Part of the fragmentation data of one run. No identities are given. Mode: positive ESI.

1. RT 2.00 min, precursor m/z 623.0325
289.9322 <5> 331.9451 <9> 351.9525 <7> 353.9478 <4> 373.9578 <4> 393.9642 <19> 413.9717 <13> 415.9676 <12> 455.9845 <17> 457.9803 <6> 475.9900 <18> 477.9855 <32> 540.0048 <86> 541.0067 <10> 558.0161 <30> 623.0323 <100>

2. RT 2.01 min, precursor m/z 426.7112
70.0314 <9> 100.0833 <7> 121.0387 <11> 137.1077 <8> 182.0978 <100> 183.1024 <14> 246.0973 <8> 273.0785 <14> 287.1140 <8> 292.1074 <8> 301.1116 <28> 350.1418 <44> 359.1452 <7> 361.0853 <7> 402.1125 <28> 403.1139 <8> 420.1220 <49> 421.1193 <8>

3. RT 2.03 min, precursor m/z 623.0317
269.9233 <5> 289.9315 <7> 291.9269 <4> 331.9445 <11> 351.9514 <8> 353.9487 <5> 373.9587 <4> 393.9638 <20> 413.9703 <14> 415.9672 <13> 455.9831 <18> 457.9781 <7> 475.9908 <22> 477.9868 <34> 540.0043 <94> 541.0067 <10> 558.0154 <32> 623.0321 <100>

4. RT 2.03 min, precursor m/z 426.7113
70.0313 <3> 81.0392 <5> 100.0820 <5> 182.0980 <100> 183.1017 <8> 273.0778 <13> 287.1141 <7> 292.1026 <12> 301.1120 <27> 302.1136 <5> 329.1266 <4> 350.1416 <38> 359.1441 <5> 361.0813 <6> 402.1121 <18> 420.1222 <37> 421.1252 <8> 422.1205 <5>

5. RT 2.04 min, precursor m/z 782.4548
114.0643 <16> 142.0626 <73> 143.0663 <9> 156.0793 <7> 168.0274 <6> 168.0802 <7> 199.1262 <24> 229.1389 <6> 263.1263 <5> 292.1632 <11> 469.2492 <12> 554.3040 <17> 555.3071 <7> 584.3156 <7> 667.3875 <7> 697.4014 <15> 698.3990 <6> 782.4552 <100>

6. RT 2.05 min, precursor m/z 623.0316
289.9319 <5> 331.9444 <10> 351.9513 <6> 353.9468 <4> 393.9644 <17> 413.9707 <10> 415.9674 <11> 455.9839 <17> 457.9786 <5> 475.9904 <18> 477.9862 <32> 540.0046 <81> 541.0073 <9> 558.0156 <26> 623.0321 <100>

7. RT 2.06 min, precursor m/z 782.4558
114.0641 <16> 142.0627 <70> 143.0659 <7> 156.0795 <7> 168.0267 <7> 168.0806 <9> 199.1261 <26> 229.1389 <8> 292.1614 <11> 388.1620 <6> 469.2484 <11> 554.3030 <17> 555.3066 <7> 584.3152 <8> 667.3898 <6> 669.3647 <6> 697.3998 <15> 782.4553 <100>

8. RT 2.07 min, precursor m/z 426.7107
70.0321 <5> 109.0737 <6> 182.0977 <100> 183.0989 <8> 273.0778 <9> 287.1124 <12> 292.1049 <14> 301.1120 <31> 302.1112 <6> 309.2127 <5> 350.1407 <39> 359.1467 <10> 361.0793 <5> 402.1083 <24> 403.1133 <7> 420.1220 <41> 421.1247 <11> 422.1244 <5>

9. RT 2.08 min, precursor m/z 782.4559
114.0643 <19> 142.0628 <80> 156.0794 <11> 168.0269 <10> 168.0807 <9> 199.1259 <29> 229.1397 <11> 292.1624 <13> 388.1620 <8> 469.2486 <14> 554.3042 <20> 555.3102 <8> 584.3168 <9> 667.3920 <7> 697.4011 <14> 698.4034 <7> 766.4586 <8> 782.4550 <100>

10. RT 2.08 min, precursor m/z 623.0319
269.9245 <4> 289.9319 <5> 331.9451 <9> 351.9522 <7> 393.9643 <17> 413.9706 <10> 415.9667 <10> 455.9834 <15> 457.9793 <5> 475.9903 <15> 477.9857 <29> 540.0046 <78> 541.0081 <9> 558.0153 <26> 623.0321 <100>

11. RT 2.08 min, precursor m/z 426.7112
70.0313 <5> 100.0816 <4> 121.0382 <4> 137.1079 <4> 156.0222 <4> 182.0978 <100> 183.1009 <12> 273.0769 <14> 287.1143 <12> 292.1068 <10> 301.1114 <26> 329.1241 <5> 350.1418 <32> 359.1437 <5> 402.1082 <18> 403.1159 <4> 420.1219 <31> 421.1209 <6>

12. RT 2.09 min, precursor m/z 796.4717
100.0815 <6> 128.0813 <24> 156.0798 <96> 157.0826 <7> 182.0991 <16> 208.0619 <6> 213.1426 <27> 243.1565 <11> 292.1608 <11> 469.2457 <9> 554.3040 <15> 555.3032 <7> 584.3138 <8> 669.3685 <6> 681.4053 <8> 711.4213 <12> 712.4264 <5> 796.4721 <100>

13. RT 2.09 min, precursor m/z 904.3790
403.2535 <6> 712.2653 <6> 713.2664 <3> 714.2648 <88> 715.2650 <36> 716.2643 <13> 776.4961 <4> 836.4658 <10> 837.4651 <8> 838.4547 <4> 866.4017 <7> 867.4104 <5> 868.4009 <100> 869.4056 <49> 870.4041 <18> 871.4071 <3> 902.5766 <7> 904.3767 <7>

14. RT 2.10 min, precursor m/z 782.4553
114.0639 <21> 142.0625 <86> 143.0664 <7> 156.0797 <19> 168.0274 <9> 168.0814 <11> 199.1256 <26> 229.1395 <11> 292.1620 <18> 388.1617 <13> 469.2484 <14> 554.3039 <21> 584.3159 <9> 667.3917 <8> 697.4018 <15> 698.4055 <7> 766.4584 <8> 782.4548 <100>

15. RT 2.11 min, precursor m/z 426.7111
70.0313 <11> 121.0373 <9> 137.1084 <7> 182.0983 <100> 183.1028 <19> 264.0748 <7> 273.0776 <11> 287.1110 <11> 292.1065 <12> 301.1118 <43> 336.1406 <6> 350.1390 <37> 359.1455 <10> 369.1763 <6> 402.1108 <22> 403.1115 <6> 420.1246 <42> 421.1225 <12>

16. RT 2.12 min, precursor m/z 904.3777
182.0968 <3> 403.2508 <8> 712.2699 <6> 713.2699 <4> 714.2639 <96> 715.2664 <35> 716.2604 <7> 717.2716 <4> 836.4640 <16> 837.4677 <6> 866.4014 <6> 867.4031 <5> 868.4017 <100> 869.4051 <45> 870.4014 <19> 871.4180 <4> 902.5707 <10> 904.3778 <9>

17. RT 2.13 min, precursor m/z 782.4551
114.0642 <22> 142.0625 <89> 143.0660 <8> 156.0795 <20> 168.0276 <9> 168.0806 <9> 199.1261 <30> 229.1397 <11> 292.1623 <17> 388.1629 <14> 397.2998 <8> 469.2486 <13> 554.3026 <21> 584.3140 <10> 667.3879 <8> 697.4008 <17> 766.4598 <13> 782.4543 <100>

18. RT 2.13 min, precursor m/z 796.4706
100.0831 <9> 128.0818 <22> 156.0801 <94> 157.0838 <10> 168.0272 <7> 182.0981 <22> 213.1431 <31> 243.1558 <10> 292.1643 <11> 407.2329 <8> 469.2487 <15> 554.3065 <20> 584.3175 <12> 669.3753 <7> 681.4044 <7> 711.4185 <16> 712.4218 <9> 796.4691 <100>

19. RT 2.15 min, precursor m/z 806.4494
522.2748 <3> 537.2479 <4> 652.3107 <13> 653.3145 <3> 689.3736 <7> 690.3707 <6> 804.4387 <92> 806.4510 <100>

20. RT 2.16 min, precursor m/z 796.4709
100.0829 <10> 128.0811 <23> 156.0795 <96> 157.0828 <9> 168.0278 <7> 182.0991 <19> 208.0623 <7> 213.1430 <32> 243.1573 <8> 292.1619 <12> 469.2466 <9> 554.3035 <17> 584.3170 <10> 681.4160 <7> 711.4166 <17> 712.4210 <7> 752.4727 <7> 796.4703 <100>

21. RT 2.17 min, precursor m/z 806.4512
156.0788 <4> 537.2544 <4> 652.3171 <8> 689.3738 <6> 690.3786 <4> 804.4368 <100> 806.4507 <90>

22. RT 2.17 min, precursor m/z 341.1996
81.0373 <69> 105.0419 <28> 107.0574 <100> 109.0717 <39> 119.0582 <37> 121.0741 <30> 131.0614 <70> 143.0624 <38> 147.0942 <38> 155.0642 <35> 157.0790 <43> 159.0950 <79> 161.1104 <32> 163.1250 <38> 173.1101 <31> 175.1146 <50> 201.1443 <35> 339.1897 <29>

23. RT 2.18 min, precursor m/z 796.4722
100.0835 <7> 128.0820 <28> 156.0799 <100> 157.0835 <7> 182.0978 <15> 213.1432 <28> 243.1562 <13> 292.1612 <13> 469.2467 <14> 518.3336 <6> 554.3048 <16> 584.3169 <8> 669.3736 <7> 681.4090 <6> 711.4169 <14> 712.4216 <7> 752.4883 <6> 796.4702 <89>

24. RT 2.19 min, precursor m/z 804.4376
155.1223 <1> 156.0245 <2> 182.0973 <2> 222.1336 <2> 435.2977 <2> 487.2573 <3> 522.2745 <2> 537.2519 <6> 538.2504 <2> 572.3152 <4> 573.3144 <2> 652.3130 <7> 653.3171 <3> 689.3720 <7> 690.3773 <2> 699.4243 <2> 700.4197 <2> 804.4373 <100>

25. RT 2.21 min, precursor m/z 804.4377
182.0978 <2> 222.1352 <1> 434.2976 <2> 487.2561 <2> 522.2728 <2> 537.2469 <3> 538.2528 <2> 572.3159 <5> 573.3213 <3> 576.2980 <1> 594.2980 <2> 652.3105 <7> 653.3175 <2> 689.3713 <10> 690.3740 <4> 691.3788 <1> 699.4108 <2> 804.4377 <100>

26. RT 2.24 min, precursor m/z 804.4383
156.0797 <1> 222.1306 <2> 310.1717 <3> 356.1358 <1> 434.2946 <1> 487.2604 <2> 522.2806 <2> 537.2465 <6> 572.3119 <7> 573.3139 <3> 652.3120 <7> 653.3129 <3> 689.3763 <10> 690.3743 <3> 691.3767 <2> 699.4175 <3> 700.4133 <1> 804.4372 <100>

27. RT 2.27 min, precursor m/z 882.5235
182.0998 <1> 222.1324 <3> 223.1358 <1> 335.2223 <4> 513.2932 <2> 577.0638 <1> 586.3479 <3> 767.4578 <6> 768.4650 <2> 769.4659 <1> 790.2217 <3> 791.2194 <2> 792.2267 <2> 826.1992 <2> 850.2527 <4> 851.2422 <2> 864.2407 <2> 882.5238 <100>

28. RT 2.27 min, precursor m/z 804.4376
222.1314 <3> 310.1748 <3> 418.1711 <2> 487.2608 <4> 522.2704 <3> 537.2494 <2> 538.2632 <2> 572.3098 <8> 573.3150 <4> 574.3137 <2> 652.3156 <7> 653.3154 <4> 656.3178 <2> 689.3700 <8> 690.3775 <3> 691.3839 <2> 699.4147 <6> 804.4363 <100>

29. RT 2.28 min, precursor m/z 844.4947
128.0813 <41> 156.0797 <100> 182.0985 <31> 213.1431 <52> 240.1437 <19> 243.1562 <25> 397.3004 <23> 446.2062 <33> 485.2490 <14> 570.3013 <22> 573.3110 <18> 697.4017 <14> 812.4639 <90> 813.4715 <50> 824.5010 <32> 825.5073 <16> 842.5130 <31> 844.4951 <61>

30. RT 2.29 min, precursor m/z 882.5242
140.0840 <1> 156.0793 <2> 171.9863 <1> 335.2228 <1> 579.0502 <1> 586.3473 <1> 767.4577 <4> 768.4655 <3> 790.2205 <11> 791.2189 <2> 792.2269 <2> 806.2184 <1> 826.1996 <2> 827.1948 <1> 850.2471 <7> 851.2552 <2> 852.2521 <1> 882.5240 <100>

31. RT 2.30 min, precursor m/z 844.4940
100.0829 <13> 128.0816 <21> 156.0794 <100> 182.0980 <18> 213.1419 <41> 222.1350 <12> 243.1580 <16> 446.2082 <17> 508.3166 <10> 570.2995 <32> 697.4003 <16> 812.4700 <84> 813.4654 <36> 814.4736 <12> 824.5038 <16> 825.5075 <12> 842.5111 <11> 844.4948 <50>

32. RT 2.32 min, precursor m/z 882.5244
140.0815 <2> 171.9864 <1> 200.0198 <2> 577.0599 <2> 586.3403 <2> 767.4581 <5> 768.4631 <2> 790.2220 <18> 791.2332 <5> 792.2170 <3> 826.1982 <4> 828.2001 <1> 850.2462 <14> 851.2487 <4> 852.2455 <2> 864.2411 <3> 866.2529 <1> 882.5240 <100>

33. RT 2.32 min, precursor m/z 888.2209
410.0737 <6> 790.2236 <70> 791.2263 <36> 792.2230 <32> 793.2221 <13> 794.2219 <7> 826.2023 <18> 827.2023 <8> 828.1998 <13> 830.1931 <6> 850.2461 <62> 851.2482 <27> 852.2460 <26> 853.2440 <11> 884.5294 <15> 885.5270 <6> 886.2224 <100> 888.2213 <83>

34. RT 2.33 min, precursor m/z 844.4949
128.0813 <20> 156.0791 <100> 182.0993 <15> 213.1425 <43> 240.1470 <14> 243.1577 <16> 446.2067 <12> 513.2975 <10> 570.2991 <16> 571.3076 <14> 697.4026 <12> 812.4703 <71> 813.4723 <33> 814.4730 <16> 824.5085 <22> 825.5098 <9> 842.5058 <15> 844.4981 <43>

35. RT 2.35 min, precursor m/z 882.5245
171.9846 <1> 353.0151 <1> 410.0679 <1> 581.0698 <1> 586.3486 <3> 658.3618 <1> 767.4556 <6> 768.4645 <3> 790.2224 <14> 791.2259 <4> 792.2248 <3> 826.1975 <3> 828.2029 <1> 850.2447 <10> 851.2451 <4> 852.2397 <2> 864.2459 <1> 882.5231 <100>

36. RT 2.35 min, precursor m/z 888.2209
410.0715 <5> 790.2236 <68> 791.2236 <27> 792.2244 <32> 793.2300 <11> 826.2028 <12> 827.2023 <8> 828.1984 <13> 850.2472 <56> 851.2480 <24> 852.2455 <25> 853.2496 <13> 854.2491 <5> 884.5291 <31> 885.5327 <11> 886.2224 <100> 886.5348 <8> 888.2222 <68>

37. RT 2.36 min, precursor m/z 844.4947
128.0815 <37> 156.0793 <100> 157.0827 <15> 182.0980 <34> 213.1429 <43> 222.1344 <15> 240.1438 <16> 243.1570 <19> 397.2979 <19> 446.2049 <18> 570.3040 <21> 697.3999 <20> 812.4633 <75> 813.4694 <28> 814.4734 <15> 824.5032 <19> 842.5123 <15> 844.4945 <70>

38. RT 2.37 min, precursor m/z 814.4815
100.0832 <9> 128.0816 <34> 156.0797 <100> 157.0830 <9> 182.0983 <22> 213.1426 <31> 243.1553 <11> 292.1625 <8> 333.1163 <13> 397.3004 <14> 418.1734 <40> 419.1783 <9> 545.2780 <14> 570.3004 <13> 796.4719 <30> 797.4716 <16> 812.4655 <60> 814.4797 <40>

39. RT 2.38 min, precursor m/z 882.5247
410.0730 <1> 577.0621 <1> 586.3472 <2> 767.4580 <4> 768.4672 <2> 769.4690 <1> 790.2235 <10> 791.2294 <2> 792.2205 <2> 804.2191 <1> 826.1971 <3> 850.2455 <7> 851.2514 <3> 852.2440 <1> 864.2284 <1> 865.2460 <1> 866.2375 <1> 882.5237 <100>

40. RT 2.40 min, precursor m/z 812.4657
100.0832 <9> 128.0814 <28> 156.0797 <100> 157.0828 <9> 182.0975 <19> 213.1431 <36> 243.1566 <18> 397.3003 <9> 418.1736 <20> 485.2439 <8> 570.2991 <18> 571.3028 <7> 697.3995 <9> 727.4141 <8> 796.4705 <19> 797.4718 <7> 810.4470 <10> 812.4652 <98>

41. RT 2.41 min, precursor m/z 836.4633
321.2077 <4> 567.2606 <5> 682.3264 <9> 683.3310 <4> 719.3846 <6> 834.4484 <95> 836.4618 <100>

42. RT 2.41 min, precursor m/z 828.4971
128.0814 <19> 156.0798 <77> 157.0838 <12> 170.0429 <21> 182.0980 <19> 213.1427 <30> 243.1545 <12> 347.1348 <20> 397.2985 <28> 432.1894 <100> 433.1931 <28> 559.2921 <36> 560.2963 <17> 796.4653 <11> 797.4720 <10> 810.4825 <13> 811.4894 <9> 828.4948 <42>

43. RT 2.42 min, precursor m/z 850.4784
156.0779 <1> 242.1611 <2> 539.2229 <1> 558.2946 <1> 581.2755 <3> 582.2798 <1> 667.1343 <1> 668.1505 <1> 696.3417 <6> 697.3464 <3> 698.3439 <1> 727.1609 <2> 735.4140 <1> 739.4124 <2> 818.4570 <1> 819.4493 <1> 848.4651 <1> 850.4789 <100>

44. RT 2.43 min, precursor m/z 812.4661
100.0828 <9> 128.0815 <28> 156.0799 <83> 157.0832 <7> 182.0974 <16> 213.1429 <28> 243.1554 <13> 308.1578 <7> 418.1733 <12> 485.2428 <8> 508.3165 <6> 570.2993 <16> 571.3049 <6> 600.3098 <6> 697.3999 <9> 727.4125 <7> 796.4692 <9> 812.4661 <100>

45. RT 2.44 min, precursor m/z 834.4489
100.0822 <1> 128.0825 <2> 156.0797 <6> 182.0985 <2> 213.1424 <2> 243.1573 <2> 321.2080 <3> 538.2646 <1> 567.2614 <3> 568.2644 <1> 590.3246 <2> 682.3267 <6> 683.3319 <2> 719.3818 <7> 720.3855 <2> 831.5029 <1> 832.4932 <6> 834.4483 <100>

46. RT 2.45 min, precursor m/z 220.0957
65.0042 <6> 92.0192 <31> 93.0281 <5> 115.0272 <39> 116.0332 <3> 128.0361 <61> 133.0774 <3> 136.8252 <6> 142.0415 <16> 143.0489 <100> 144.0546 <9> 202.0594 <8> 203.0654 <12> 204.0637 <12> 205.0696 <16> 217.0716 <4> 218.0791 <7> 220.0954 <64>

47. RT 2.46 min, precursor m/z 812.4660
100.0827 <10> 128.0815 <25> 156.0799 <91> 157.0836 <8> 182.0984 <17> 213.1432 <33> 243.1558 <15> 308.1587 <9> 418.1742 <14> 485.2445 <8> 508.3174 <6> 570.2993 <19> 571.3004 <9> 697.3993 <9> 727.4142 <7> 796.4703 <11> 797.4736 <7> 812.4659 <100>

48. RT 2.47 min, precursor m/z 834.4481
128.0817 <4> 156.0796 <15> 157.0817 <2> 182.0983 <4> 213.1432 <6> 243.1561 <6> 321.2068 <3> 477.2815 <2> 538.2697 <2> 567.2605 <4> 590.3261 <4> 682.3272 <7> 683.3303 <2> 719.3846 <7> 720.3847 <3> 799.4764 <2> 832.4918 <11> 834.4474 <100>

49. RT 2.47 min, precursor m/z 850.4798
242.1601 <5> 243.1635 <1> 355.2507 <3> 468.3401 <1> 554.2990 <1> 555.3031 <1> 581.2784 <1> 696.3412 <2> 697.3473 <1> 703.3903 <3> 735.4161 <2> 736.4112 <2> 739.4037 <1> 818.4509 <5> 819.4525 <2> 820.4581 <1> 848.3209 <1> 850.4799 <100>

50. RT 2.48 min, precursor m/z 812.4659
100.0828 <10> 128.0814 <24> 156.0799 <100> 157.0823 <10> 182.0985 <18> 213.1425 <31> 243.1559 <15> 308.1569 <10> 418.1740 <12> 485.2442 <10> 508.3171 <6> 570.2986 <18> 571.3022 <6> 685.3630 <7> 697.3977 <7> 727.4116 <12> 796.4709 <11> 812.4659 <100>

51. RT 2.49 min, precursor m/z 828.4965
128.0815 <26> 156.0797 <100> 157.0832 <9> 182.0979 <18> 213.1426 <34> 243.1551 <14> 292.1630 <9> 397.3012 <8> 432.1898 <25> 469.2486 <8> 554.3027 <20> 559.2947 <10> 572.3163 <11> 711.4191 <9> 796.4714 <69> 797.4745 <34> 798.4756 <12> 828.4960 <44>

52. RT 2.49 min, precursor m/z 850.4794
156.0780 <1> 242.1598 <2> 243.1601 <1> 355.2509 <2> 468.3459 <1> 554.2994 <2> 581.2770 <1> 696.3484 <1> 703.3904 <3> 704.3896 <1> 735.4158 <3> 736.4200 <2> 739.4088 <1> 818.4526 <6> 819.4576 <3> 820.4579 <1> 848.3267 <1> 850.4792 <100>

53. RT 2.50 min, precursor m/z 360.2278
79.0213 <9> 82.0329 <15> 91.0233 <27> 93.0390 <12> 96.9804 <10> 105.0415 <32> 117.0422 <13> 131.0607 <19> 140.0280 <29> 143.0611 <10> 145.0779 <11> 148.0888 <10> 152.0315 <26> 159.0940 <9> 166.0477 <20> 328.1994 <31> 329.2028 <8> 360.2278 <100>

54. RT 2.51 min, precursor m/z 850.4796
156.0797 <1> 242.1608 <1> 355.2491 <1> 554.3027 <2> 555.2983 <1> 581.2772 <1> 608.3093 <1> 696.3398 <1> 703.3860 <2> 704.3900 <1> 735.4136 <4> 736.4197 <1> 739.3986 <1> 818.4540 <6> 819.4551 <3> 820.4575 <1> 848.3203 <2> 850.4786 <100>

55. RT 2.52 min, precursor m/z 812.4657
100.0834 <7> 128.0817 <23> 156.0797 <80> 157.0832 <7> 182.0974 <15> 213.1423 <28> 243.1561 <11> 308.1562 <8> 397.2975 <6> 418.1743 <10> 485.2442 <7> 570.2990 <15> 685.3610 <6> 697.3990 <8> 727.4124 <10> 768.4772 <6> 796.4680 <11> 812.4658 <100>

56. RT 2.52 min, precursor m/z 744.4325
197.1112 <9> 310.2011 <26> 423.2937 <10> 479.3085 <26> 480.3097 <9> 539.3323 <21> 540.3362 <8> 564.3649 <78> 565.3687 <30> 566.3765 <8> 599.3561 <8> 624.3868 <98> 625.3928 <36> 626.3938 <10> 684.4095 <96> 685.4102 <29> 686.4208 <10> 744.4343 <100>

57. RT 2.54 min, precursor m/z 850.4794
156.0791 <1> 182.0977 <1> 242.1602 <1> 355.2507 <1> 554.3026 <3> 555.3026 <1> 581.2765 <1> 696.3419 <1> 703.3893 <3> 704.3962 <1> 735.4178 <4> 736.4196 <2> 739.4060 <1> 818.4531 <7> 819.4584 <3> 820.4587 <1> 848.3210 <1> 850.4793 <100>

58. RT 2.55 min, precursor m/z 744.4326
308.1735 <9> 310.2032 <16> 324.2173 <20> 423.2916 <11> 437.3077 <8> 479.3101 <26> 539.3343 <16> 540.3375 <9> 564.3643 <64> 565.3682 <18> 599.3559 <7> 624.3861 <86> 625.3915 <32> 626.3904 <8> 684.4100 <90> 685.4130 <40> 686.4219 <8> 744.4292 <100>

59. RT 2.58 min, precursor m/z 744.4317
126.0290 <23> 211.1264 <29> 310.2031 <28> 324.2178 <75> 325.2205 <17> 423.2914 <29> 437.3063 <45> 438.3083 <15> 479.3105 <26> 480.3141 <14> 539.3307 <13> 564.3640 <60> 565.3725 <17> 624.3869 <100> 625.3896 <35> 684.4080 <85> 685.4130 <31> 744.4319 <93>

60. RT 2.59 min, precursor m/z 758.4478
421.3045 <5> 461.2992 <4> 493.3259 <27> 494.3293 <8> 546.3541 <11> 553.3484 <15> 554.3516 <6> 578.3807 <80> 579.3836 <31> 580.3876 <5> 613.3719 <5> 638.4031 <77> 639.4062 <32> 640.4102 <7> 698.4252 <92> 699.4293 <42> 700.4302 <10> 758.4463 <100>

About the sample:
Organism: Moorena bouillonii
Mass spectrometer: impact HD
Sample: setting: Guam; latitude and longitude as deposited: 13.44 N, 144.64 E; material: cyanobacterial biomass; extract: dichloromethane-methanol (2:1); shrimp association: nonshrimp
Study: Moorena bouillonii extracts
